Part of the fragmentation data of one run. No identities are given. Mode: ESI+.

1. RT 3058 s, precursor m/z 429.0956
143.1522;417 | 235.1830;9999 | 269.2139;750 | 338.6721;360 | 354.4298;358 | 366.1820;971 | 367.3837;333 | 381.3488;570
382.3578;2903 | 383.1662;655 | 384.2379;2561 | 385.2624;420 | 409.1302;545 | 410.1877;497 | 411.2986;2054 | 412.1205;2351
413.2834;427

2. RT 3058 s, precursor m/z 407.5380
360.3643;9999 | 362.4032;338

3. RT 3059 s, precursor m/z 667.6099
177.2151;958 | 221.2133;1113 | 229.7914;1089 | 243.1187;337 | 251.7766;1088 | 274.2622;389 | 295.7163;828 | 309.2461;572
313.2533;941 | 317.7733;505 | 319.9416;634 | 339.8710;422 | 341.7718;1401 | 342.4249;553 | 353.2161;369 | 357.2709;946
358.2218;324 | 363.9981;1784 | 385.7371;923 | 386.4147;468 | 407.8626;870 | 429.9340;677 | 449.7180;365 | 471.8282;449
516.0181;464 | 524.6970;525 | 538.6953;477 | 547.1238;6738 | 547.9968;585 | 615.1918;1675 | 616.1028;346 | 637.2105;1836
649.5356;437 | 650.6362;1000 | 659.1726;9999 | 660.1840;654

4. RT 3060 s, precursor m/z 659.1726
132.9930;453 | 221.2242;2058 | 243.2362;1212 | 251.7389;2893 | 265.2002;926 | 273.7385;954 | 282.3540;429 | 283.1231;394
295.9106;1741 | 309.2910;948 | 313.1363;1634 | 316.9276;469 | 319.7584;735 | 327.1962;456 | 341.8350;2590 | 353.4305;490
357.2229;1639 | 358.0947;485 | 363.8691;1304 | 385.7085;1412 | 401.3534;385 | 407.8885;1110 | 449.8611;456 | 463.4363;477
524.8729;744 | 538.3646;1628 | 539.0049;421 | 547.0770;9999 | 548.0017;507 | 561.8864;709 | 593.4223;1048 | 605.5358;685
615.1802;1838 | 637.3647;3213 | 638.0445;437 | 639.6639;437

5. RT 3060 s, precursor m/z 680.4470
177.2218;1183 | 199.2262;633 | 221.2137;1732 | 243.2416;376 | 251.8076;1263 | 265.1732;905 | 273.8405;1738 | 282.2485;425
309.1742;868 | 317.7287;680 | 353.2258;463 | 376.8782;1435 | 382.8766;570 | 397.3975;497 | 398.7321;1238 | 399.4815;532
421.1390;818 | 515.4464;429 | 516.1456;446 | 538.1169;978 | 547.1429;8754 | 547.9225;982 | 550.6443;366 | 603.3825;393
619.2688;448 | 628.2087;2064 | 629.1165;376 | 649.7628;1050 | 650.6806;1022 | 652.4916;368 | 663.5530;9164 | 664.6621;475
669.8773;1542 | 671.1476;2666 | 672.1866;9999 | 673.2507;668

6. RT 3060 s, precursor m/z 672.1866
207.7724;1345 | 221.2181;2347 | 229.8013;2198 | 238.1381;504 | 239.3040;738 | 251.9221;1957 | 264.9802;1424 | 273.7006;1924
283.3225;677 | 295.0880;586 | 309.1931;887 | 327.3933;559 | 330.8563;1052 | 340.3127;796 | 353.2443;1125 | 354.8047;2081
376.9721;1380 | 383.3647;1304 | 397.9531;828 | 442.9220;515 | 507.5344;470 | 515.1698;897 | 524.8982;936 | 538.9379;847
547.0754;9999 | 547.8781;503 | 552.1671;518 | 557.9455;625 | 606.1402;695 | 619.2064;494 | 627.8868;3154 | 640.7710;1294
647.2968;660 | 648.9927;594 | 650.0534;761 | 650.7262;736

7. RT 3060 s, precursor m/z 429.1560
217.0812;391 | 235.0312;9999 | 269.2498;687 | 336.3311;1391 | 356.2321;411 | 363.1059;351 | 366.3008;1037 | 368.4036;331
381.2403;557 | 382.3475;3093 | 383.4344;735 | 384.3801;2512 | 385.4134;530 | 409.2140;850 | 410.2211;536 | 411.2688;1938
412.1042;2247 | 413.2483;566 | 421.8962;348

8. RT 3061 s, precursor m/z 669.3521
221.2432;319 | 363.9852;399 | 385.9502;303 | 547.1523;1401 | 615.1981;320 | 637.3177;309 | 659.1999;9999 | 660.1680;1617

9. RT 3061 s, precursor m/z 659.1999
133.1216;970 | 161.1647;602 | 177.1345;1391 | 221.2363;3012 | 251.8106;3081 | 265.2683;1385 | 273.7094;1813 | 282.2309;694
295.7286;1455 | 309.2109;1064 | 313.3647;1734 | 319.7032;2110 | 341.9314;3645 | 353.3183;1415 | 357.4084;1439 | 363.8888;3742
385.9735;2961 | 397.0480;743 | 407.7509;1159 | 430.0723;593 | 463.4035;587 | 517.8806;580 | 524.7504;947 | 533.3133;547
538.2658;1993 | 546.8141;9999 | 547.5480;4812 | 561.9855;586 | 568.3542;749 | 577.1841;640 | 593.0234;1296 | 606.1741;622
614.9155;2416 | 615.6516;1645 | 635.6014;690 | 637.0844;3928

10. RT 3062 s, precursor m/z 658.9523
133.1424;1119 | 177.1441;2602 | 199.2136;2367 | 223.1907;1129 | 265.2276;1844 | 273.7386;6747 | 309.2539;1230 | 313.3411;2529
318.1424;1295 | 319.8703;4079 | 342.0588;5414 | 353.4022;1053 | 357.4124;1345 | 361.7625;1483 | 363.7394;2946 | 386.0006;2617
407.8155;2871 | 427.8176;1407 | 443.4881;967 | 449.9777;1682 | 451.8849;1352 | 463.4792;1230 | 473.7813;1074 | 480.4669;1209
503.0569;1775 | 525.0712;1246 | 538.3915;2566 | 546.8998;9999 | 547.5582;1688 | 571.1889;1562 | 593.0251;1280 | 605.8968;2386
607.5865;1200 | 615.1849;3481 | 637.2000;3689 | 639.5814;1316

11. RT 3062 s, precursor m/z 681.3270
221.1653;729 | 251.7919;762 | 265.2682;381 | 273.7232;636 | 295.7527;372 | 309.3836;314 | 317.6595;395 | 354.7335;512
377.0591;537 | 383.4065;412 | 398.7027;398 | 538.6745;373 | 547.1071;4243 | 548.1144;861 | 619.0108;335 | 628.1910;998
629.1829;319 | 649.9731;315 | 650.6475;359 | 663.5427;5781 | 664.5917;1577 | 670.9883;1822 | 672.1407;9999 | 673.1657;1561

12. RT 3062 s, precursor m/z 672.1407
177.2189;1479 | 199.8524;367 | 221.2537;1399 | 223.0856;348 | 243.1956;861 | 251.0633;359 | 251.7525;962 | 265.2297;1009
273.7592;1007 | 309.3170;863 | 317.3840;662 | 326.3846;427 | 339.3241;488 | 355.0240;1106 | 360.8309;788 | 376.7780;1560
398.7331;854 | 406.6597;504 | 420.9223;503 | 458.8836;434 | 476.4320;402 | 486.8431;375 | 504.3429;417 | 520.3937;381
538.2763;488 | 547.0158;9999 | 547.8780;732 | 550.6425;437 | 605.8973;356 | 619.3645;1009 | 627.4151;574 | 628.1885;997
640.7659;410 | 649.4794;583 | 650.2469;1549 | 652.6190;1211

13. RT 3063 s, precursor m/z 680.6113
177.1583;1011 | 229.7424;1064 | 251.8344;1262 | 265.1792;746 | 273.7976;1361 | 309.3231;565 | 317.7962;485 | 326.2701;394
339.3286;1265 | 353.3174;448 | 354.7381;954 | 376.9937;945 | 383.3460;681 | 397.4094;402 | 398.8553;1183 | 421.0308;649
443.7072;391 | 464.6778;402 | 472.0693;367 | 506.4990;399 | 538.5667;596 | 547.1348;6962 | 548.0931;1384 | 574.7252;394
606.1804;401 | 618.6588;363 | 628.2161;1758 | 650.0151;668 | 650.7812;757 | 652.6353;439 | 663.5163;9999 | 664.4743;457
669.7147;992 | 670.8902;2021 | 672.0153;7148 | 672.8350;2391

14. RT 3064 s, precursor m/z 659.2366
133.0921;634 | 177.1178;1293 | 221.2497;1897 | 243.2348;962 | 251.8589;1559 | 265.1998;1317 | 282.2486;691 | 295.8877;2090
309.2360;854 | 319.8338;2235 | 326.3349;505 | 341.7005;1831 | 353.2104;940 | 357.1946;1775 | 364.0083;2817 | 370.4532;472
383.8604;417 | 385.8754;1621 | 407.9211;657 | 427.9583;431 | 436.4212;422 | 480.6542;714 | 502.9597;1274 | 524.6572;1412
538.6139;1561 | 547.0848;9999 | 548.0477;973 | 549.0255;619 | 562.1202;915 | 577.4214;536 | 583.6810;482 | 593.0463;767
606.1631;485 | 614.8788;2499 | 615.6365;855 | 637.2120;2477

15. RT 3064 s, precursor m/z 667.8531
177.1471;760 | 221.1278;734 | 229.7576;1037 | 251.7820;1202 | 265.1578;716 | 282.2852;413 | 295.8566;1122 | 309.2833;569
313.3164;1072 | 319.9550;710 | 339.7515;386 | 342.0002;1265 | 353.3094;376 | 357.3151;1021 | 361.9553;367 | 363.9789;1747
385.6939;874 | 407.9392;820 | 429.8973;612 | 449.7549;339 | 480.5871;471 | 493.8990;492 | 524.6443;330 | 538.3273;426
540.0211;331 | 547.1114;5786 | 548.1417;591 | 593.1110;459 | 606.1281;418 | 615.2256;1645 | 637.2136;1498 | 649.1437;389
650.3411;918 | 651.0544;337 | 658.9327;9999 | 659.7133;4650

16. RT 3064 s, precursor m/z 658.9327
177.2250;2164 | 199.2247;550 | 207.7705;1120 | 229.7915;3061 | 243.1544;773 | 265.2239;1576 | 273.8364;1892 | 282.2649;978
295.7235;1481 | 313.3283;1466 | 319.8589;1163 | 341.8580;3276 | 353.3773;1316 | 357.3551;1814 | 363.8224;1821 | 385.7681;1795
397.3403;514 | 407.9114;1377 | 427.7953;535 | 480.7204;505 | 503.2482;661 | 524.5680;1073 | 538.6164;687 | 546.9168;9999
547.6411;2734 | 552.6423;562 | 576.9379;491 | 593.1279;793 | 606.2605;771 | 615.2371;3371 | 634.5926;540 | 635.6053;562
636.7802;2262 | 637.4823;1791 | 638.2833;651 | 652.6317;721

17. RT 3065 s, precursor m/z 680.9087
229.7431;747 | 251.7341;913 | 265.2561;626 | 273.8255;1236 | 282.1922;322 | 296.3588;302 | 317.7890;683 | 339.4030;1154
353.2994;363 | 354.8516;608 | 361.7036;314 | 376.9715;1163 | 383.3136;425 | 398.6986;611 | 406.0853;303 | 421.0339;425
471.5471;405 | 493.7112;390 | 503.1226;303 | 538.1488;352 | 546.5471;309 | 547.1481;5444 | 548.0427;753 | 619.0759;475
628.1911;1168 | 629.2248;342 | 649.9390;745 | 650.7324;629 | 652.4542;327 | 663.5269;9999 | 664.5829;1232 | 670.2290;785
671.1426;2473 | 672.2099;9975 | 673.2880;980

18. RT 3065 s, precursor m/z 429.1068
235.2007;9999 | 269.1358;806 | 363.0138;414 | 366.3782;551 | 381.3470;486 | 382.3103;2832 | 383.4377;862 | 384.2871;2861
385.3932;641 | 409.2712;835 | 410.3116;454 | 411.3043;1910 | 412.2038;2433 | 413.2588;331

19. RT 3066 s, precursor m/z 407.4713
360.4241;9999

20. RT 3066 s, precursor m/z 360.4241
241.0574;4575 | 305.2030;7787 | 315.2513;3886 | 343.0243;9999

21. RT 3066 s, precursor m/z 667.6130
177.1837;875 | 251.8119;887 | 273.8240;954 | 309.1728;449 | 313.2916;760 | 317.7779;609 | 319.9341;631 | 341.9195;1384
357.2545;897 | 363.7424;971 | 364.4174;562 | 385.8652;1326 | 407.9947;806 | 480.5751;310 | 495.9180;357 | 524.7003;513
538.2737;433 | 546.8989;3008 | 547.5072;2346 | 584.0787;356 | 605.7907;500 | 615.2924;1570 | 637.0703;989 | 637.7928;655
650.1745;677 | 650.9854;619 | 659.1880;9999 | 660.1342;578

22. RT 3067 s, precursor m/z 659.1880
160.9768;385 | 177.2193;1013 | 221.2719;947 | 229.8073;1440 | 251.7961;1396 | 265.1290;1345 | 282.2827;609 | 287.2684;359
313.3503;1784 | 320.0038;645 | 341.7826;4372 | 351.9399;550 | 357.2131;2035 | 363.9502;1866 | 385.8749;1664 | 397.4002;459
408.2628;544 | 441.2727;734 | 461.0378;386 | 463.5429;355 | 485.7574;367 | 493.8780;408 | 503.2841;1481 | 507.0788;387
524.8457;550 | 529.2206;400 | 538.1384;552 | 539.9716;545 | 546.9086;9999 | 604.7733;399 | 605.9147;424 | 615.1276;2856
615.9723;382 | 621.0753;496 | 636.8155;1693 | 637.6649;771

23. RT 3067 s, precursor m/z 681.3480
221.2644;792 | 229.7931;601 | 265.2262;396 | 273.8289;768 | 309.2067;358 | 317.6674;337 | 339.1812;512 | 354.7176;395
376.8777;619 | 383.2324;449 | 398.8523;506 | 420.9341;305 | 471.7927;365 | 538.2468;357 | 546.8641;2046 | 547.6107;1792
628.2134;811 | 649.8289;626 | 650.7674;559 | 663.5169;8339 | 664.5370;2724 | 671.0775;2223 | 672.1909;9999 | 673.2217;1598

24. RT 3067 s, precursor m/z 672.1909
177.1617;961 | 208.0384;407 | 221.2769;1200 | 223.2157;423 | 243.1205;603 | 251.7628;1969 | 265.2884;617 | 272.9631;545
273.9012;1337 | 283.2321;417 | 296.2708;412 | 309.2876;718 | 331.7305;537 | 333.1029;588 | 353.2375;588 | 354.7638;1011
376.9404;851 | 383.1650;1064 | 384.0794;389 | 398.7921;931 | 420.8867;470 | 443.0154;568 | 472.0683;583 | 489.3937;431
538.2963;1096 | 539.0764;370 | 546.9173;9999 | 547.8642;1483 | 564.5432;433 | 594.5732;456 | 603.3669;442 | 627.9213;1315
649.9318;1909 | 650.5941;624 | 652.6713;345 | 662.2010;480

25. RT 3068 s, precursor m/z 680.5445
177.1456;663 | 221.1191;820 | 229.7858;671 | 265.2064;383 | 273.9247;878 | 309.2318;456 | 317.7448;368 | 353.2943;339
355.0107;594 | 376.7579;438 | 377.7311;468 | 383.3752;579 | 398.8036;710 | 442.7902;309 | 537.8576;301 | 546.8676;2507
547.6697;1715 | 627.2874;315 | 628.0269;498 | 628.7299;488 | 650.2043;680 | 652.5028;351 | 663.4171;9999 | 664.3421;618
669.4408;618 | 670.1030;359 | 671.4050;3164 | 672.0789;3213 | 672.7537;1885

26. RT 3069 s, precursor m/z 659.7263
133.1360;583 | 177.2230;1605 | 207.8129;682 | 221.2735;1593 | 230.2314;671 | 265.2112;1076 | 273.9274;1649 | 295.8621;1412
309.2883;1157 | 313.3121;879 | 314.3044;552 | 317.9597;698 | 319.7073;1155 | 326.4066;693 | 342.0473;3879 | 342.9542;1011
353.3400;871 | 357.2621;1197 | 358.4279;528 | 363.7242;1134 | 364.4200;1936 | 386.0620;1813 | 408.4644;484 | 429.9955;708
481.5504;426 | 518.5073;494 | 525.5507;605 | 538.6806;1535 | 547.2934;9999 | 547.9377;1738 | 548.6620;758 | 593.6495;765
606.3493;561 | 615.6132;3859 | 637.3907;1743 | 638.0279;406

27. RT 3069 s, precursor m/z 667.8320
177.1160;866 | 207.7984;400 | 221.1909;1143 | 229.8012;1011 | 243.2779;464 | 251.7320;773 | 265.2710;716 | 274.3242;406
295.8422;1099 | 309.2887;692 | 313.3626;840 | 317.7724;432 | 319.8080;469 | 339.8233;394 | 341.9759;1637 | 353.2578;340
357.2516;878 | 363.9285;1686 | 386.0654;1290 | 407.8917;1022 | 429.8813;453 | 452.0622;446 | 473.8480;460 | 480.5197;332
524.6062;367 | 538.2272;406 | 547.1472;5956 | 548.1673;1003 | 606.1396;465 | 615.1700;1417 | 637.2380;1177 | 649.7683;382
650.6863;1136 | 658.9719;9999 | 659.5839;3083 | 660.2538;997

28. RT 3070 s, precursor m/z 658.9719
133.1673;652 | 177.2080;1366 | 221.0695;1171 | 221.9297;736 | 243.2720;690 | 251.7159;3017 | 265.1971;606 | 274.1955;613
282.2859;820 | 309.2018;810 | 313.3752;1312 | 317.2472;975 | 319.7634;1916 | 341.9257;3960 | 353.1790;799 | 357.3475;1875
361.6620;1000 | 363.8780;3296 | 383.9691;718 | 385.9373;1207 | 407.6719;1444 | 429.0416;1030 | 451.8296;1059 | 480.4112;660
507.5926;671 | 516.6556;588 | 524.8484;921 | 538.4966;1278 | 546.9891;9999 | 568.5447;889 | 583.7850;753 | 612.3620;619
615.0331;1509 | 621.5717;1229 | 637.1678;2182 | 638.1350;669

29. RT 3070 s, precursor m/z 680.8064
177.1589;554 | 221.1302;655 | 265.1907;493 | 295.7350;865 | 309.2440;386 | 317.7979;594 | 355.0135;734 | 383.4115;407
398.9921;657 | 538.2592;325 | 546.8704;2981 | 547.6524;1808 | 548.4559;352 | 627.9902;416 | 628.7474;530 | 650.2513;810
651.3896;342 | 661.1737;327 | 662.9218;1142 | 663.5248;9999 | 664.4800;1413 | 670.1872;845 | 671.2551;1846 | 672.0064;4668
672.7192;3066

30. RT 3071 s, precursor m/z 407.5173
360.4173;9999

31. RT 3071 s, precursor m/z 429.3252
235.0504;9999 | 236.1433;583 | 269.2442;594 | 287.0392;399 | 324.3809;411 | 336.3288;1629 | 337.3856;464 | 363.1000;603
366.2989;766 | 381.3784;589 | 382.2516;2754 | 383.3647;1025 | 384.3532;3913 | 385.2721;721 | 409.3138;502 | 410.1945;446
411.2875;1875 | 412.1187;2116 | 413.2649;413 | 427.2632;360

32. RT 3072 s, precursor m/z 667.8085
177.1976;865 | 221.1788;998 | 251.9506;997 | 265.1846;820 | 273.6957;1036 | 282.2538;320 | 295.8536;1071 | 309.1908;581
313.3465;861 | 319.9224;776 | 339.7070;352 | 342.0827;1328 | 353.2642;535 | 357.3588;975 | 363.8130;1207 | 385.9710;1197
407.9686;1016 | 429.8842;325 | 451.6674;447 | 480.5002;424 | 524.5819;356 | 538.4464;432 | 547.1312;5170 | 548.0490;945
561.9138;309 | 577.3729;340 | 593.0880;478 | 615.2922;1454 | 637.3260;1719 | 649.0472;536 | 650.1603;884 | 651.1002;363
652.5552;515 | 657.7932;316 | 659.0599;9999 | 659.7522;3488

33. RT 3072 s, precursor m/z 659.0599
177.0666;1539 | 199.2173;1896 | 207.8776;1869 | 221.2263;2459 | 229.7339;2339 | 243.1416;1202 | 252.1893;909 | 265.2625;1538
273.7278;1979 | 293.2717;810 | 295.8737;2246 | 309.3426;1097 | 313.3086;2353 | 319.6573;2252 | 339.6951;1163 | 340.8882;758
341.8484;3957 | 357.1044;2115 | 363.7260;4257 | 385.8192;770 | 397.3052;1011 | 407.7456;1396 | 427.7431;740 | 480.4943;1734
515.8411;1506 | 524.8860;3032 | 538.5051;1874 | 546.8358;9999 | 547.6372;4531 | 568.4652;772 | 571.0035;1254 | 605.8207;821
615.1210;1908 | 615.7803;865 | 635.5488;1673 | 637.2098;6650

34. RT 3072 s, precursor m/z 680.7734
177.1995;558 | 221.1992;658 | 229.7774;519 | 251.8519;679 | 265.2233;382 | 273.7011;368 | 295.7233;445 | 317.6718;304
339.3893;400 | 377.1081;500 | 398.9373;494 | 539.0273;303 | 547.1107;3347 | 548.1485;390 | 619.1496;390 | 628.2190;632
629.1155;577 | 649.8758;489 | 651.0916;547 | 663.4696;9999 | 664.6364;1175 | 670.0242;333 | 671.1179;1450 | 672.2211;5659
673.1546;701

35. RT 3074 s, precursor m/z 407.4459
360.4207;9999 | 361.4388;2546

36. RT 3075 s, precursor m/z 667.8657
177.1144;1054 | 207.8977;403 | 221.1576;1233 | 243.1789;381 | 251.8820;1328 | 265.1709;797 | 295.8477;1010 | 309.2068;837
313.3055;1066 | 319.7889;630 | 326.3455;359 | 341.7950;1310 | 353.3014;435 | 357.2479;1120 | 363.7806;1288 | 385.9793;1521
407.9082;815 | 429.7167;371 | 430.5186;366 | 480.5666;378 | 524.6227;497 | 538.4374;638 | 547.0979;5605 | 548.0778;983
562.0232;380 | 583.8823;388 | 615.2052;1786 | 637.2344;1460 | 638.2770;424 | 649.2057;897 | 650.1706;453 | 650.8072;720
652.6536;399 | 657.9247;502 | 659.0276;9999 | 659.6683;4794

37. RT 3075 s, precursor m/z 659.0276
221.2404;4377 | 265.1255;2707 | 295.6833;4213 | 296.3257;1692 | 309.3795;2780 | 313.2958;3174 | 317.8674;1080 | 319.8416;2990
340.6959;1578 | 341.9107;8031 | 353.3060;1445 | 357.3333;1975 | 363.8568;4502 | 385.7506;4072 | 405.9825;858 | 407.8872;1800
515.8372;742 | 517.9842;1288 | 524.4296;1348 | 525.3640;1555 | 537.8472;1207 | 546.8082;9999 | 547.4619;5371 | 548.0740;1032
551.7629;804 | 562.3965;844 | 577.2773;1456 | 593.2372;1267 | 608.9018;868 | 615.2994;4348 | 627.6933;768 | 635.4286;2398
636.9455;3200 | 637.6931;2197 | 639.7763;1256 | 648.8875;984

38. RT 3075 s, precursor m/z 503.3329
133.1634;9999 | 134.1651;656 | 177.1599;6479 | 219.1898;436 | 221.1326;4018 | 223.1848;729 | 239.2379;490 | 265.1065;2925
266.2993;320 | 267.2011;683 | 283.3081;1257 | 309.1893;3227 | 310.2011;413 | 327.2417;877 | 353.2570;2096 | 371.3739;1465
397.3438;1926 | 398.2792;328 | 415.3495;4628 | 416.2777;947 | 441.3544;666 | 459.3551;4687 | 460.4511;1102 | 483.0386;387
485.4077;1620 | 486.3920;503

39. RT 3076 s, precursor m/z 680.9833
177.2096;424 | 221.2122;392 | 229.8039;430 | 265.2773;301 | 317.8877;304 | 354.9092;394 | 376.7216;448 | 377.7449;367
383.3926;352 | 398.8695;590 | 420.6949;319 | 546.8462;2137 | 547.6113;1627 | 628.1046;550 | 629.1411;303 | 650.2639;762
662.8682;745 | 663.4866;9999 | 664.5051;2486 | 670.0740;565 | 671.1447;1505 | 671.9470;3579 | 672.7549;2328

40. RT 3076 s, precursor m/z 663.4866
551.4202;2149 | 552.5129;361 | 607.3911;9999 | 608.5368;1701

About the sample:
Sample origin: Halococcoides cellulosivorans
Acquired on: LTQ XL
Preparation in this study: Freeze-dried biomass extracted by modified Bligh-Dyer, redissolved in hexane:isopropanol:water, analysed by normal-phase HPLC-ion trap MS (LTQ XL).
Setting: hypersaline lake isolate
Material: archaeal biomass lipid extract
Dataset: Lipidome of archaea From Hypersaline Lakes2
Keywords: amylolytic natronoarchaea, sulfur-respiring haloarchaea, hypersaline lakes, lipids, archaea
